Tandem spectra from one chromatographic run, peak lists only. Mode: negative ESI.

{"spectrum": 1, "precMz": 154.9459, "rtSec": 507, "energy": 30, "msms": [[72.9915, 104], [73.0281, 14], [154.9459, 1000]]}

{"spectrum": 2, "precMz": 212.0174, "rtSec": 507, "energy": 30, "msms": [[92.0490, 319], [134.0265, 56], [136.0421, 232], [141.0000, 344], [146.0959, 500], [148.1116, 1000], [156.0109, 197]]}

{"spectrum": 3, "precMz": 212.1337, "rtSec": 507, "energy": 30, "msms": [[92.0490, 333], [134.0267, 55], [136.0422, 241], [141.0000, 343], [146.0960, 491], [148.1117, 1000], [156.0110, 221], [212.1355, 79]]}

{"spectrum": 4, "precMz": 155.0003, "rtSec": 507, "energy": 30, "msms": [[72.9916, 1000], [73.0278, 115], [118.8881, 109]]}

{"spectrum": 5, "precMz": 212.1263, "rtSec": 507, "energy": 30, "msms": [[92.0490, 324], [134.0264, 53], [136.0423, 271], [140.9999, 336], [146.0960, 509], [148.1116, 1000], [156.0109, 211]]}

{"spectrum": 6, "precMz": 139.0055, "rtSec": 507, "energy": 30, "msms": [[96.9585, 1000], [139.0055, 290]]}

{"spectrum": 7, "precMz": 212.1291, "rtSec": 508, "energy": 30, "msms": [[92.0490, 346], [134.0267, 56], [136.0423, 233], [140.9999, 382], [146.0959, 463], [148.1117, 1000], [156.0109, 224]]}

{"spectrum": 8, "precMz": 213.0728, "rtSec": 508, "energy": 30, "msms": [[92.0491, 147], [93.0523, 185], [136.0422, 135], [137.0454, 83], [141.0002, 148], [142.0031, 201], [147.0995, 439], [148.1117, 86], [149.1151, 1000], [156.0114, 102], [157.0143, 152]]}

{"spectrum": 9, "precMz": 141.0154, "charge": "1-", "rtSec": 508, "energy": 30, "msms": [[73.7802, 876], [75.7883, 825], [85.5247, 874], [93.1134, 935], [116.2947, 1000], [123.1326, 867]]}

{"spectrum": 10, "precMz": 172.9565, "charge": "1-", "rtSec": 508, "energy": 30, "msms": [[76.9683, 22], [154.9152, 13], [154.9458, 1000], [172.9565, 195]]}

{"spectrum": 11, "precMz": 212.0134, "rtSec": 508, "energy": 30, "msms": [[92.0490, 374], [134.0267, 53], [136.0423, 256], [140.9999, 327], [146.0960, 495], [148.1117, 1000], [156.0110, 234]]}

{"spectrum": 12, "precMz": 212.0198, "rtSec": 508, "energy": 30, "msms": [[92.0490, 319], [134.0266, 48], [136.0421, 206], [140.9999, 290], [146.0960, 451], [148.1116, 1000], [156.0110, 215]]}

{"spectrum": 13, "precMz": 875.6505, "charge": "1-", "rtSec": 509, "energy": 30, "msms": [[259.7976, 986], [279.7149, 911], [281.1102, 847], [314.3279, 814], [351.7350, 1000]]}

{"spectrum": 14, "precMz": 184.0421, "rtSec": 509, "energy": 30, "msms": [[76.9684, 58], [94.9787, 21], [166.0315, 104], [182.0264, 18], [184.0421, 1000]]}

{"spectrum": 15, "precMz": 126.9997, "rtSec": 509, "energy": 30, "msms": [[73.4039, 1000], [102.9618, 943]]}

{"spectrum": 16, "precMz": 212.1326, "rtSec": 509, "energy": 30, "msms": [[92.0489, 356], [134.0266, 51], [136.0420, 241], [141.0001, 318], [146.0959, 488], [148.1116, 1000], [156.0108, 235]]}

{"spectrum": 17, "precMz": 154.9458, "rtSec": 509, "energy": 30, "msms": [[72.9914, 103], [73.0276, 14], [77.6936, 15], [154.9458, 1000]]}

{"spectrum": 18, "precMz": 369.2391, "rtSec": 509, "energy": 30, "msms": [[70.3435, 851], [71.2721, 1000], [117.4025, 932], [141.6752, 984], [199.3509, 903], [206.3160, 924], [237.3793, 918]]}

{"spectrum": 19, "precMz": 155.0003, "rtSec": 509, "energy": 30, "msms": [[72.9916, 1000], [73.0278, 164], [75.7113, 149], [126.4950, 141]]}

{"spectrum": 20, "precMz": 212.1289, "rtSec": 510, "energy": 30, "msms": [[92.0490, 318], [134.0266, 47], [136.0420, 210], [140.9999, 323], [146.0959, 448], [148.1116, 1000], [156.0110, 200]]}

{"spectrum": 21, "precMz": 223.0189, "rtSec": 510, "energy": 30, "msms": [[99.0049, 52], [141.0153, 1000], [141.0506, 39], [152.9232, 11]]}

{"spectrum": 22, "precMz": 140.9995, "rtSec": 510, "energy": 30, "msms": [[70.9054, 810], [77.0818, 845], [95.0435, 649], [106.0885, 701], [106.1063, 787], [109.9356, 896], [113.1070, 1000], [131.9819, 837], [132.1161, 825]]}

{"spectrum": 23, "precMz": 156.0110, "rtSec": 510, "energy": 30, "msms": [[78.9718, 9], [79.9794, 41], [92.0490, 458], [156.0110, 1000]]}

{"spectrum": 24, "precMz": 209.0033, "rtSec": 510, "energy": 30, "msms": [[76.9685, 54], [126.9996, 1000], [141.0154, 202], [146.9319, 37], [166.9821, 48], [191.0554, 58], [197.1296, 208]]}

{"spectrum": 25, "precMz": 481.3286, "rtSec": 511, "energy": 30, "msms": [[157.9500, 872], [166.8148, 732], [209.9116, 710], [229.7911, 762], [262.9293, 877], [391.2344, 1000]]}

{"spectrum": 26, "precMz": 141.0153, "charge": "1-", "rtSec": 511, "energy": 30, "msms": [[87.2853, 1000], [102.6589, 829], [114.5032, 930]]}

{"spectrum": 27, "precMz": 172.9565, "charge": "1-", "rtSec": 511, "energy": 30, "msms": [[76.9685, 20], [154.9458, 1000], [172.9565, 192]]}

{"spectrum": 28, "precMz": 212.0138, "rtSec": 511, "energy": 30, "msms": [[92.0489, 297], [136.0421, 193], [140.9999, 326], [146.0960, 494], [148.1116, 1000], [156.0112, 189]]}

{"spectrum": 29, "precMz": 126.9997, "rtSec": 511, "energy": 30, "msms": [[72.9444, 928], [73.5567, 1000], [75.2898, 877], [107.7213, 961]]}

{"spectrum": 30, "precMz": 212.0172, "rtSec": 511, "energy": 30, "msms": [[92.0490, 289], [136.0421, 225], [140.9999, 330], [146.0960, 492], [148.1116, 1000], [156.0109, 241]]}

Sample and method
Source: Homo sapiens
Acquired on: Thermo Q Exactive Plus Orbitrap
Material: jejunum lumen supernatant
Method: CSH, negative mode
Time: time point 8
This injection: factor: Time point 8
Data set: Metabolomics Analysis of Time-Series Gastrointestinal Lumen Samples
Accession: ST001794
